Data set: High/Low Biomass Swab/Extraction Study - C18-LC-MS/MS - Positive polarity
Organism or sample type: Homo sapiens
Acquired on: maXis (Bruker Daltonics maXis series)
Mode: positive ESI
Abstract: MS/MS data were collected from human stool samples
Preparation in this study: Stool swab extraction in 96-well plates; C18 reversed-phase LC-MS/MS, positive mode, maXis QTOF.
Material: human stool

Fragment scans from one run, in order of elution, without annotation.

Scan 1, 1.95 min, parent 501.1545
mz[130.0892]=226
mz[137.0579]=272
mz[149.0571]=251
mz[186.1198]=256
mz[200.9449]=405
mz[209.0431]=256
mz[233.0665]=241
mz[245.0139]=297
mz[249.0512]=226
mz[253.1246]=267
mz[261.0204]=272
mz[261.1141]=749
mz[262.1142]=621
mz[273.1161]=261
mz[283.0722]=251
mz[299.0879]=251
mz[299.1360]=318
mz[317.0824]=236
mz[335.0565]=251
mz[337.1066]=333
mz[343.9804]=231
mz[345.1023]=261
mz[348.0707]=241
mz[355.1091]=236
mz[358.0750]=333
mz[365.6656]=313
mz[366.1371]=302
mz[414.1177]=287
mz[416.1147]=267
mz[417.5070]=226
mz[432.1276]=277
mz[444.0999]=241
mz[460.1127]=277
mz[485.1759]=267
mz[498.1453]=272
mz[501.1605]=1000

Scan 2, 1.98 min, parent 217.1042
mz[85.0257]=213
mz[91.0580]=225
mz[105.0325]=332
mz[125.0682]=269
mz[127.0750]=206
mz[141.0883]=209
mz[144.1059]=229
mz[146.0215]=281
mz[148.0660]=265
mz[148.9503]=249
mz[153.0523]=217
mz[153.0882]=198
mz[155.0610]=233
mz[155.1055]=206
mz[159.1052]=213
mz[160.9891]=289
mz[165.0843]=241
mz[171.1675]=217
mz[177.0357]=202
mz[181.0849]=277
mz[181.1223]=209
mz[182.9787]=198
mz[183.1030]=652
mz[183.1293]=265
mz[186.0168]=249
mz[193.0979]=233
mz[194.9551]=332
mz[195.0469]=443
mz[197.0186]=233
mz[199.0955]=451
mz[200.1341]=225
mz[201.1141]=221
mz[204.0571]=423
mz[206.0700]=202
mz[215.0242]=372
mz[217.1038]=1000

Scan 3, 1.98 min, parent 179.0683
mz[94.9752]=434
mz[105.0295]=402
mz[109.0601]=352
mz[115.0045]=426
mz[115.0404]=549
mz[115.9788]=344
mz[117.0863]=336
mz[125.0971]=443
mz[129.0234]=344
mz[132.0033]=852
mz[133.0883]=369
mz[134.8210]=107
mz[137.0603]=312
mz[138.0303]=402
mz[143.1147]=213
mz[143.9939]=525
mz[144.0128]=74
mz[145.1531]=443
mz[150.0126]=451
mz[155.0461]=533
mz[157.0529]=533
mz[158.0016]=402
mz[158.0611]=500
mz[160.7974]=639
mz[161.0648]=1000
mz[162.0478]=418
mz[166.0201]=352
mz[168.0449]=426
mz[169.0619]=541
mz[173.0552]=377

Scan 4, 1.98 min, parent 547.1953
mz[98.9750]=164
mz[151.0786]=191
mz[153.0523]=211
mz[158.0136]=164
mz[164.8948]=187
mz[179.0759]=194
mz[227.0386]=164
mz[229.0423]=204
mz[239.0598]=171
mz[253.0361]=194
mz[268.0699]=211
mz[297.0320]=201
mz[303.1106]=177
mz[337.1035]=1000
mz[337.2802]=194
mz[338.1099]=568
mz[350.1139]=167
mz[351.1005]=187
mz[357.0864]=164
mz[375.1820]=191
mz[379.1242]=214
mz[385.0937]=174
mz[389.1424]=224
mz[401.1407]=207
mz[409.1403]=187
mz[412.0772]=264
mz[416.0622]=214
mz[416.1068]=171
mz[425.6961]=187
mz[431.1322]=204
mz[436.0962]=254
mz[454.1532]=191
mz[487.0785]=167
mz[527.1142]=174
mz[527.5068]=211
mz[545.5820]=268

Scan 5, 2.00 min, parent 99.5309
mz[81.0706]=1000
mz[88.0234]=932
mz[88.0906]=186

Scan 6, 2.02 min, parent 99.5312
mz[82.0691]=838
mz[88.0216]=750
mz[97.0270]=1000

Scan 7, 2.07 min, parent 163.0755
mz[84.9633]=183
mz[97.9885]=165
mz[99.0779]=192
mz[105.0327]=478
mz[106.0386]=223
mz[107.0286]=183
mz[109.0642]=272
mz[117.9419]=290
mz[121.0126]=290
mz[121.9702]=170
mz[132.0490]=138
mz[139.9804]=567
mz[140.0276]=143
mz[141.1591]=54
mz[148.0514]=210
mz[149.9833]=188
mz[151.0664]=174
mz[160.0570]=219
mz[161.0587]=143
mz[163.0731]=1000

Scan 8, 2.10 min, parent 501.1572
mz[149.0547]=106
mz[160.9891]=136
mz[169.0386]=121
mz[169.0826]=99
mz[170.0431]=99
mz[183.0942]=105
mz[185.0797]=101
mz[187.0580]=105
mz[195.0617]=99
mz[209.1150]=116
mz[215.1467]=134
mz[219.0781]=132
mz[225.0717]=141
mz[238.0434]=136
mz[243.0232]=99
mz[249.0921]=94
mz[254.1062]=114
mz[261.1101]=301
mz[262.1116]=128
mz[263.0513]=172
mz[267.0390]=112
mz[273.0899]=101
mz[296.0288]=103
mz[297.0628]=125
mz[299.1448]=105
mz[301.0649]=132
mz[307.0486]=101
mz[311.1592]=103
mz[315.0854]=94
mz[317.0755]=110
mz[327.0873]=95
mz[334.1038]=128
mz[377.1062]=101
mz[439.1240]=97
mz[440.3372]=112
mz[501.1595]=1000

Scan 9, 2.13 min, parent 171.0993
mz[87.0441]=103
mz[94.0339]=88
mz[95.0547]=79
mz[110.0360]=120
mz[111.0820]=113
mz[112.0073]=93
mz[112.0536]=115
mz[120.0303]=120
mz[120.9819]=93
mz[122.0427]=126
mz[125.0926]=103
mz[133.0309]=111
mz[133.0493]=83
mz[134.0625]=98
mz[136.0403]=71
mz[139.0365]=81
mz[142.0700]=78
mz[144.9639]=115
mz[147.9922]=93
mz[148.0369]=99
mz[148.9260]=74
mz[151.0590]=89
mz[151.8322]=59
mz[152.0552]=69
mz[152.0773]=83
mz[153.0448]=61
mz[153.0913]=153
mz[155.1024]=62
mz[157.1301]=98
mz[160.0746]=98
mz[171.1005]=1000

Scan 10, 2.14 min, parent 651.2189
mz[149.0619]=96
mz[159.0750]=92
mz[185.0769]=77
mz[213.0404]=81
mz[214.1213]=68
mz[215.0620]=68
mz[229.0982]=89
mz[233.0361]=80
mz[245.9390]=81
mz[253.1024]=69
mz[267.2598]=66
mz[278.9627]=69
mz[290.1742]=83
mz[295.0921]=75
mz[296.0902]=89
mz[315.8445]=74
mz[321.2202]=90
mz[327.0475]=68
mz[337.1046]=1000
mz[338.1086]=123
mz[340.1524]=84
mz[341.1616]=72
mz[365.1347]=83
mz[367.0278]=71
mz[369.1028]=87
mz[371.0151]=69
mz[388.0997]=71
mz[391.0192]=103
mz[397.0297]=66
mz[409.2205]=102
mz[415.0933]=68
mz[439.1529]=71
mz[446.1090]=123
mz[481.1552]=69
mz[505.2883]=69
mz[552.1913]=77

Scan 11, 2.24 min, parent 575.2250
mz[107.8859]=163
mz[149.0570]=131
mz[182.0170]=131
mz[185.0769]=143
mz[204.9782]=138
mz[216.1625]=138
mz[223.0241]=161
mz[223.0655]=128
mz[227.0924]=128
mz[261.1117]=274
mz[262.0588]=141
mz[262.1216]=133
mz[263.0753]=153
mz[265.0865]=173
mz[269.1385]=148
mz[297.1414]=138
mz[309.1002]=146
mz[313.0803]=148
mz[314.2070]=131
mz[323.1437]=156
mz[331.0470]=138
mz[331.1266]=148
mz[333.0577]=210
mz[334.0345]=136
mz[335.1437]=158
mz[337.1022]=1000
mz[338.1031]=546
mz[357.1462]=158
mz[363.1772]=131
mz[365.1358]=333
mz[366.1396]=200
mz[401.1683]=143
mz[405.1523]=133
mz[406.0532]=133
mz[413.0784]=180
mz[481.1725]=161

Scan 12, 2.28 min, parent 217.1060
mz[101.0589]=273
mz[105.0337]=273
mz[112.0829]=315
mz[122.0471]=310
mz[123.1147]=273
mz[127.0738]=289
mz[131.0888]=337
mz[135.0796]=267
mz[141.0977]=305
mz[143.0718]=251
mz[145.0333]=300
mz[146.0575]=332
mz[147.0829]=283
mz[147.1166]=267
mz[151.0370]=257
mz[155.0672]=305
mz[157.0329]=353
mz[169.0126]=273
mz[177.0910]=283
mz[180.1095]=273
mz[181.0125]=267
mz[181.0806]=337
mz[181.1313]=374
mz[183.1036]=695
mz[195.0495]=406
mz[198.9376]=300
mz[199.0972]=759
mz[199.1421]=321
mz[200.0243]=300
mz[200.1042]=406
mz[200.1227]=578
mz[201.1123]=417
mz[202.1099]=294
mz[204.9099]=348
mz[205.0949]=380
mz[217.1041]=1000

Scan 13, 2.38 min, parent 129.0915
mz[78.9985]=326
mz[83.0464]=326
mz[83.0875]=696
mz[88.9811]=493
mz[93.0687]=348
mz[111.0785]=1000
mz[111.9653]=181
mz[113.0979]=543
mz[119.0349]=384
mz[127.0303]=341

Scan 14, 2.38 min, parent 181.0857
mz[94.0436]=304
mz[97.9846]=192
mz[109.0635]=200
mz[113.9622]=215
mz[115.0110]=250
mz[117.0670]=192
mz[123.0795]=211
mz[125.0615]=208
mz[126.0395]=281
mz[127.0482]=242
mz[136.0747]=223
mz[137.0185]=288
mz[139.0080]=215
mz[139.0530]=196
mz[141.9588]=219
mz[144.0677]=288
mz[146.0240]=211
mz[146.1033]=300
mz[148.0467]=288
mz[152.0284]=223
mz[153.0499]=211
mz[153.9983]=208
mz[157.0280]=196
mz[157.8813]=238
mz[159.0676]=188
mz[159.9688]=481
mz[161.0623]=188
mz[162.9933]=204
mz[163.0750]=211
mz[164.1095]=265
mz[168.0424]=204
mz[169.8047]=242
mz[170.0561]=242
mz[173.0481]=204
mz[179.0041]=196
mz[181.0822]=1000

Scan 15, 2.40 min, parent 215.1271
mz[108.0554]=86
mz[109.0651]=104
mz[111.0457]=173
mz[111.0960]=81
mz[125.0953]=134
mz[125.9859]=113
mz[127.0706]=82
mz[142.0914]=103
mz[147.0468]=97
mz[149.0329]=89
mz[150.0601]=91
mz[150.9125]=138
mz[151.0827]=101
mz[151.1080]=97
mz[152.0063]=91
mz[155.0711]=108
mz[155.1075]=121
mz[157.0853]=101
mz[158.0186]=118
mz[158.0561]=141
mz[163.0465]=170
mz[167.0684]=141
mz[168.0797]=161
mz[178.1247]=134
mz[179.0639]=91
mz[179.1078]=104
mz[181.0871]=254
mz[185.0879]=109
mz[192.0358]=87
mz[193.0814]=91
mz[194.0855]=116
mz[196.1016]=82
mz[197.1178]=126
mz[199.0981]=242
mz[212.0811]=118
mz[215.1252]=1000

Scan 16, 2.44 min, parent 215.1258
mz[92.0549]=59
mz[97.0285]=47
mz[98.0693]=51
mz[101.0249]=59
mz[102.0547]=71
mz[109.0622]=66
mz[109.0996]=51
mz[111.0826]=56
mz[123.0839]=46
mz[123.1236]=74
mz[134.0512]=59
mz[135.0798]=52
mz[139.0741]=58
mz[143.0886]=56
mz[144.0009]=59
mz[153.0548]=54
mz[163.0759]=70
mz[164.0771]=67
mz[168.0733]=48
mz[171.0974]=63
mz[179.1062]=91
mz[181.0853]=66
mz[187.1031]=47
mz[192.1957]=58
mz[193.0621]=62
mz[194.0579]=82
mz[195.0743]=58
mz[197.1159]=68
mz[198.1500]=54
mz[199.0971]=154
mz[200.0836]=51
mz[203.0701]=64
mz[204.0799]=52
mz[205.0781]=65
mz[212.2086]=58
mz[215.1257]=1000

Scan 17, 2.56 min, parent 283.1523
mz[98.9828]=37
mz[109.0611]=36
mz[120.9600]=46
mz[122.0448]=37
mz[133.0998]=49
mz[135.1166]=39
mz[136.0797]=38
mz[137.1021]=51
mz[147.0804]=37
mz[153.0595]=41
mz[160.0544]=46
mz[163.1073]=36
mz[167.0719]=48
mz[173.0936]=38
mz[183.1022]=54
mz[186.0771]=44
mz[195.0643]=37
mz[201.1235]=36
mz[203.0584]=44
mz[206.0640]=40
mz[219.7552]=49
mz[223.1343]=36
mz[225.1162]=50
mz[229.1252]=67
mz[243.0973]=46
mz[249.1543]=37
mz[251.0839]=152
mz[253.0443]=36
mz[260.0901]=52
mz[261.0893]=43
mz[264.1166]=53
mz[265.0735]=41
mz[265.1411]=233
mz[267.1627]=64
mz[273.0667]=44
mz[283.1515]=1000

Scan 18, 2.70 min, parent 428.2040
mz[104.1051]=158
mz[133.0499]=111
mz[133.0855]=94
mz[135.1190]=110
mz[140.1476]=106
mz[165.1221]=106
mz[181.0467]=142
mz[184.0728]=503
mz[185.0743]=138
mz[195.0811]=120
mz[200.0890]=111
mz[204.1650]=100
mz[215.1291]=111
mz[239.1227]=94
mz[245.1415]=117
mz[246.1636]=95
mz[249.0714]=130
mz[251.1275]=164
mz[251.1736]=120
mz[254.0984]=125
mz[263.1447]=100
mz[265.1410]=198
mz[271.1031]=126
mz[275.8963]=103
mz[282.0896]=122
mz[309.0619]=94
mz[323.0509]=117
mz[343.1475]=122
mz[344.1175]=97
mz[375.0626]=91
mz[375.2435]=98
mz[377.1910]=101
mz[408.2728]=103
mz[410.1888]=106
mz[426.2910]=101
mz[428.2023]=1000

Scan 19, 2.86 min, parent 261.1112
mz[123.0794]=101
mz[127.0750]=73
mz[135.0820]=82
mz[149.0937]=72
mz[155.1055]=106
mz[159.0776]=102
mz[161.0966]=111
mz[163.1111]=74
mz[168.0217]=68
mz[179.0838]=74
mz[183.0992]=87
mz[189.0940]=127
mz[190.0818]=69
mz[192.0660]=67
mz[196.0849]=69
mz[203.8839]=81
mz[205.0780]=71
mz[206.8127]=76
mz[207.1369]=121
mz[208.1042]=107
mz[209.1208]=72
mz[209.1527]=104
mz[220.1240]=88
mz[225.1082]=116
mz[225.1475]=93
mz[227.1251]=165
mz[227.1626]=144
mz[229.1706]=74
mz[239.0318]=75
mz[243.1191]=189
mz[243.1582]=95
mz[244.1320]=97
mz[245.1372]=87
mz[245.1882]=78
mz[251.0886]=78
mz[261.1094]=1000

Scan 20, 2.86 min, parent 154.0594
mz[78.9579]=317
mz[91.0542]=311
mz[94.0706]=447
mz[97.1029]=391
mz[109.0671]=472
mz[109.1037]=460
mz[111.0813]=428
mz[112.0073]=273
mz[112.0241]=435
mz[112.0473]=280
mz[115.0344]=335
mz[119.0522]=286
mz[121.0433]=360
mz[124.9903]=267
mz[125.0617]=348
mz[125.0948]=248
mz[125.1304]=199
mz[127.0373]=615
mz[137.0967]=627
mz[139.1139]=348
mz[141.0529]=404
mz[143.0552]=304
mz[145.0142]=354
mz[149.0692]=199
mz[151.0298]=348
mz[151.0615]=292
mz[154.0582]=1000

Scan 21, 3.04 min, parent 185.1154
mz[87.0404]=110
mz[93.0696]=108
mz[101.0607]=180
mz[107.0881]=164
mz[110.9757]=137
mz[115.0235]=177
mz[116.1072]=134
mz[121.1016]=124
mz[121.9745]=151
mz[123.0859]=142
mz[125.0931]=137
mz[126.0639]=183
mz[127.0906]=113
mz[131.0865]=177
mz[139.0645]=161
mz[139.1106]=196
mz[141.0456]=148
mz[143.9949]=250
mz[149.0926]=277
mz[149.1322]=126
mz[152.0411]=156
mz[153.0644]=309
mz[158.0409]=145
mz[160.0795]=183
mz[161.0797]=110
mz[162.0780]=124
mz[163.1130]=314
mz[164.1168]=113
mz[166.0890]=110
mz[167.1060]=271
mz[168.1142]=177
mz[169.1289]=159
mz[173.0714]=132
mz[182.0598]=188
mz[183.0645]=113
mz[185.1150]=1000

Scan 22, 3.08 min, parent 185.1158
mz[85.0659]=142
mz[85.8968]=108
mz[95.0867]=176
mz[97.0636]=95
mz[100.9888]=92
mz[107.0841]=79
mz[111.0812]=116
mz[119.0543]=127
mz[121.1012]=76
mz[123.0485]=95
mz[124.0850]=74
mz[125.0943]=163
mz[127.0906]=82
mz[129.8444]=79
mz[130.1186]=74
mz[138.1260]=87
mz[139.0575]=102
mz[139.1101]=95
mz[141.0882]=90
mz[145.0165]=73
mz[146.0623]=87
mz[149.0983]=84
mz[153.0497]=116
mz[161.0798]=129
mz[161.9465]=73
mz[162.0070]=232
mz[163.0312]=71
mz[163.1139]=79
mz[165.0990]=123
mz[167.1099]=97
mz[173.0680]=84
mz[175.0966]=81
mz[176.0819]=245
mz[177.0303]=110
mz[181.0633]=98
mz[185.1145]=1000

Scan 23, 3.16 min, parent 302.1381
mz[97.1015]=223
mz[121.0994]=189
mz[125.0960]=280
mz[135.1144]=187
mz[137.0639]=89
mz[141.0941]=92
mz[153.0914]=112
mz[157.0878]=87
mz[165.0887]=124
mz[171.1030]=456
mz[172.1248]=89
mz[181.1232]=115
mz[183.1024]=112
mz[185.1222]=166
mz[189.1122]=367
mz[197.1174]=117
mz[207.1371]=136
mz[208.0847]=602
mz[209.0499]=410
mz[209.1162]=645
mz[210.0922]=88
mz[216.1025]=90
mz[217.0911]=1000
mz[218.0952]=102
mz[223.8742]=90
mz[225.1497]=105
mz[227.0599]=633
mz[228.0599]=92
mz[245.0704]=767
mz[246.0724]=152
mz[249.1496]=365
mz[250.1520]=114
mz[251.1607]=124
mz[263.0818]=315
mz[267.1590]=835
mz[268.1589]=127

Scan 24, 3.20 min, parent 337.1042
mz[113.0957]=85
mz[123.0853]=70
mz[125.0615]=105
mz[126.0997]=78
mz[135.1167]=67
mz[140.1052]=68
mz[151.0370]=66
mz[153.0940]=68
mz[167.1054]=77
mz[171.0998]=66
mz[173.1325]=74
mz[183.0970]=67
mz[184.0761]=67
mz[185.0797]=78
mz[208.0841]=85
mz[221.1428]=70
mz[223.1340]=110
mz[235.0968]=76
mz[236.1117]=80
mz[245.0730]=157
mz[245.1052]=86
mz[249.1485]=74
mz[259.0839]=68
mz[261.1072]=68
mz[263.0880]=109
mz[274.1126]=71
mz[275.2120]=143
mz[279.1578]=76
mz[295.1434]=67
mz[303.1979]=93
mz[314.0980]=71
mz[318.2047]=129
mz[321.2188]=152
mz[335.1823]=155
mz[335.2334]=84
mz[337.1038]=1000

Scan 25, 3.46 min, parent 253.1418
mz[93.0322]=235
mz[100.0520]=352
mz[121.0309]=270
mz[125.0949]=222
mz[127.0773]=217
mz[151.1080]=261
mz[158.0587]=274
mz[172.0947]=244
mz[179.0028]=261
mz[179.1398]=265
mz[181.1198]=270
mz[184.0318]=278
mz[191.0974]=222
mz[192.0744]=278
mz[193.1588]=278
mz[194.0800]=265
mz[195.0993]=487
mz[202.0909]=296
mz[204.1367]=222
mz[208.1846]=261
mz[209.1125]=244
mz[212.0753]=278
mz[213.1335]=274
mz[215.0344]=265
mz[223.0837]=278
mz[225.0927]=274
mz[229.0757]=283
mz[231.0405]=226
mz[231.1257]=244
mz[233.0901]=257
mz[234.0877]=235
mz[234.1120]=244
mz[236.1607]=252
mz[237.0323]=230
mz[247.0893]=244
mz[253.1407]=1000

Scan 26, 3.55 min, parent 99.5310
mz[89.0150]=1000
mz[96.0129]=771
mz[97.0286]=743

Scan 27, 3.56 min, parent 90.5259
mz[79.0173]=332
mz[79.0304]=69
mz[88.0221]=1000
mz[88.5391]=63

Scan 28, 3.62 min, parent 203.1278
mz[84.9597]=244
mz[85.0293]=138
mz[95.0450]=104
mz[95.0877]=131
mz[101.0604]=99
mz[119.0869]=106
mz[121.1039]=196
mz[122.1049]=117
mz[124.0851]=111
mz[125.0926]=93
mz[131.0844]=106
mz[133.0975]=106
mz[133.9728]=108
mz[139.1111]=289
mz[142.0606]=129
mz[144.0152]=95
mz[144.9951]=115
mz[160.0571]=111
mz[162.0048]=133
mz[167.1049]=95
mz[169.1226]=115
mz[171.0635]=111
mz[174.0591]=138
mz[174.1929]=178
mz[176.0557]=156
mz[177.9787]=102
mz[178.9801]=167
mz[180.0750]=169
mz[183.0809]=129
mz[185.1169]=361
mz[187.1335]=194
mz[192.0826]=95
mz[193.1056]=117
mz[195.0145]=95
mz[200.1285]=131
mz[203.1257]=1000

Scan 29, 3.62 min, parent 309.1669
mz[99.0431]=115
mz[113.0978]=97
mz[123.0839]=96
mz[125.0971]=138
mz[143.1266]=120
mz[145.0957]=96
mz[153.1261]=89
mz[175.1494]=102
mz[183.1293]=116
mz[192.1156]=110
mz[193.0777]=109
mz[201.0916]=103
mz[211.0891]=90
mz[217.1597]=109
mz[218.0845]=102
mz[219.1192]=87
mz[221.0698]=89
mz[225.1008]=95
mz[234.1149]=100
mz[245.1571]=87
mz[247.1691]=90
mz[249.1893]=95
mz[251.2398]=93
mz[251.2619]=86
mz[258.1088]=97
mz[264.1649]=97
mz[273.1837]=172
mz[275.1571]=92
mz[275.1969]=208
mz[283.1827]=103
mz[291.1946]=123
mz[292.1637]=96
mz[293.2031]=105
mz[296.1486]=90
mz[299.1705]=109
mz[309.1675]=1000

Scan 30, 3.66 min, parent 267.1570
mz[96.9775]=72
mz[121.0651]=58
mz[123.0397]=55
mz[127.1131]=75
mz[136.0612]=47
mz[139.1092]=49
mz[147.1095]=57
mz[150.1003]=56
mz[155.0337]=68
mz[161.0799]=58
mz[163.1100]=102
mz[165.0914]=52
mz[167.0618]=54
mz[170.1130]=55
mz[173.1422]=59
mz[176.9326]=53
mz[187.0078]=48
mz[191.1056]=77
mz[192.1432]=50
mz[197.0158]=55
mz[204.0741]=49
mz[207.1559]=51
mz[212.2200]=49
mz[223.1332]=59
mz[227.0985]=70
mz[231.1424]=135
mz[235.1138]=57
mz[237.1148]=51
mz[244.0967]=51
mz[248.0952]=57
mz[248.1703]=48
mz[251.0287]=50
mz[251.1988]=67
mz[256.1513]=48
mz[261.1136]=48
mz[267.1585]=1000

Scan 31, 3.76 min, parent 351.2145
mz[89.0617]=51
mz[105.0365]=50
mz[107.0882]=50
mz[111.0812]=56
mz[127.1085]=50
mz[131.0934]=50
mz[147.1276]=47
mz[151.1005]=67
mz[152.0404]=48
mz[155.0732]=64
mz[167.1077]=51
mz[173.0531]=49
mz[173.1316]=50
mz[181.0472]=64
mz[186.0871]=57
mz[187.1545]=55
mz[191.1136]=46
mz[211.0253]=56
mz[211.1287]=79
mz[212.1358]=63
mz[213.1505]=50
mz[218.0960]=57
mz[219.0984]=64
mz[239.1303]=48
mz[267.0647]=47
mz[267.1622]=108
mz[286.9285]=55
mz[296.2338]=49
mz[313.1013]=51
mz[315.1557]=71
mz[322.0330]=51
mz[331.2387]=67
mz[333.2036]=91
mz[334.1616]=55
mz[349.1992]=226
mz[351.2149]=1000

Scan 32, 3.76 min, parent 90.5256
mz[79.0186]=722
mz[82.0293]=611
mz[88.0233]=1000

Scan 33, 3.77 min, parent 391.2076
mz[93.0696]=114
mz[95.0895]=102
mz[105.0752]=99
mz[125.1005]=109
mz[141.0953]=120
mz[165.0938]=114
mz[179.1475]=125
mz[180.1388]=102
mz[185.0820]=125
mz[189.0851]=110
mz[199.1058]=101
mz[204.0853]=106
mz[219.1072]=101
mz[227.1279]=206
mz[228.1361]=133
mz[233.1514]=102
mz[235.2874]=99
mz[243.1500]=101
mz[245.1424]=173
mz[249.0949]=110
mz[251.1734]=106
mz[259.1349]=166
mz[260.1024]=115
mz[282.1495]=99
mz[289.0474]=104
mz[289.1454]=120
mz[311.0817]=99
mz[332.1620]=99
mz[341.6794]=104
mz[353.1767]=123
mz[371.2562]=118
mz[373.1864]=158
mz[381.6948]=109
mz[389.1976]=112
mz[389.2487]=1000
mz[391.2086]=318

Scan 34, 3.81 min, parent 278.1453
mz[95.0856]=703
mz[101.0588]=496
mz[105.0307]=553
mz[111.0854]=570
mz[121.1019]=430
mz[137.0556]=454
mz[137.0975]=818
mz[155.1055]=793
mz[156.1093]=512
mz[157.0180]=454
mz[160.9902]=487
mz[169.0644]=487
mz[173.1152]=570
mz[179.1450]=504
mz[183.1042]=670
mz[191.1440]=446
mz[193.0454]=496
mz[201.0984]=1000
mz[201.1281]=446
mz[203.0826]=611
mz[203.1006]=735
mz[209.0948]=438
mz[209.1613]=446
mz[210.0619]=479
mz[217.1283]=438
mz[222.0869]=463
mz[225.0239]=463
mz[244.1852]=479
mz[247.0809]=719
mz[248.0951]=446
mz[256.1131]=537
mz[257.0940]=537
mz[261.1939]=454
mz[266.1147]=463
mz[269.1451]=504
mz[278.1445]=529

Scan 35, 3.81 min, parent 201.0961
mz[94.0725]=315
mz[97.0265]=457
mz[109.0663]=299
mz[109.1018]=480
mz[111.1148]=331
mz[115.1132]=354
mz[119.0543]=291
mz[119.0782]=268
mz[130.0507]=260
mz[137.0952]=630
mz[140.0323]=283
mz[141.0883]=283
mz[141.9610]=354
mz[142.0108]=315
mz[154.0574]=276
mz[155.0161]=354
mz[155.1253]=252
mz[156.1099]=362
mz[157.8886]=299
mz[159.1126]=331
mz[167.0771]=378
mz[167.1028]=299
mz[169.0153]=386
mz[171.0816]=339
mz[174.0171]=331
mz[179.0652]=283
mz[181.0367]=291
mz[183.1373]=378
mz[185.0878]=512
mz[187.0621]=409
mz[189.0826]=394
mz[189.1044]=433
mz[199.0891]=402
mz[201.0957]=1000

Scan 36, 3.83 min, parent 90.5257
mz[79.0168]=900
mz[82.5344]=357
mz[88.0244]=1000

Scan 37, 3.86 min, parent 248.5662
mz[91.0548]=119
mz[98.9730]=57
mz[103.9371]=48
mz[117.0841]=58
mz[141.0953]=56
mz[156.0139]=55
mz[187.1410]=60
mz[190.0488]=50
mz[191.0564]=49
mz[200.0749]=55
mz[202.1699]=52
mz[206.0870]=52
mz[209.9896]=99
mz[211.1149]=51
mz[217.0990]=48
mz[226.1137]=58
mz[228.0513]=61
mz[228.2203]=49
mz[229.0651]=55
mz[230.1436]=51
mz[232.0447]=52
mz[235.9967]=50
mz[236.0169]=55
mz[236.1116]=57
mz[237.0572]=1000
mz[237.1019]=59
mz[237.1651]=57
mz[237.8868]=63
mz[238.0166]=172
mz[238.0547]=75
mz[239.0508]=112
mz[241.2905]=60
mz[246.0645]=226
mz[247.0621]=79

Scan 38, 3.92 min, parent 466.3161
mz[107.0512]=26
mz[177.0934]=36
mz[184.1261]=28
mz[194.1129]=26
mz[208.0697]=29
mz[208.1305]=39
mz[211.1443]=26
mz[222.1468]=54
mz[223.0946]=33
mz[233.1606]=34
mz[236.1617]=73
mz[250.1806]=37
mz[254.0977]=34
mz[261.1208]=32
mz[267.1576]=45
mz[274.1837]=50
mz[277.1824]=26
mz[292.1881]=34
mz[297.1929]=26
mz[300.2008]=26
mz[318.2024]=33
mz[319.9957]=26
mz[320.1735]=27
mz[324.2126]=36
mz[332.2238]=33
mz[334.1000]=27
mz[336.2211]=54
mz[338.2281]=33
mz[348.8018]=27
mz[421.3181]=37
mz[429.2198]=41
mz[446.2885]=54
mz[448.3066]=30
mz[449.2456]=41
mz[464.3009]=122
mz[466.3171]=1000

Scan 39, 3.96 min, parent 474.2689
mz[110.0589]=43
mz[123.0794]=50
mz[140.1043]=44
mz[143.1051]=40
mz[153.0915]=51
mz[156.0453]=39
mz[158.1145]=75
mz[172.1344]=113
mz[183.1004]=38
mz[183.1315]=46
mz[187.1491]=47
mz[208.9855]=36
mz[220.0884]=36
mz[224.1240]=45
mz[233.0726]=39
mz[237.0841]=36
mz[251.1301]=51
mz[262.1468]=36
mz[265.1428]=44
mz[266.1344]=60
mz[272.1461]=36
mz[273.1177]=36
mz[275.0920]=57
mz[280.1631]=46
mz[285.1479]=52
mz[298.1627]=41
mz[302.1582]=69
mz[303.1620]=56
mz[316.1742]=83
mz[375.1587]=50
mz[396.8989]=40
mz[438.2417]=48
mz[454.2411]=45
mz[456.2628]=49
mz[457.2729]=41
mz[474.2683]=1000

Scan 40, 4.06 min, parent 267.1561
mz[83.0808]=74
mz[93.0705]=92
mz[105.0692]=91
mz[115.0386]=73
mz[121.1067]=114
mz[127.0795]=88
mz[131.0002]=80
mz[135.1165]=70
mz[139.1515]=70
mz[147.0131]=121
mz[149.1324]=81
mz[155.0659]=76
mz[157.1027]=74
mz[159.1193]=124
mz[165.1605]=107
mz[179.1419]=70
mz[181.0796]=81
mz[183.0271]=82
mz[204.0713]=76
mz[204.1082]=76
mz[204.1480]=93
mz[209.1181]=77
mz[213.0811]=88
mz[215.1454]=76
mz[218.1051]=81
mz[221.1872]=117
mz[228.0854]=95
mz[228.1124]=93
mz[245.1322]=84
mz[248.0796]=78
mz[249.1246]=71
mz[249.1475]=78
mz[249.1879]=91
mz[255.1087]=81
mz[257.1005]=98
mz[267.1566]=1000
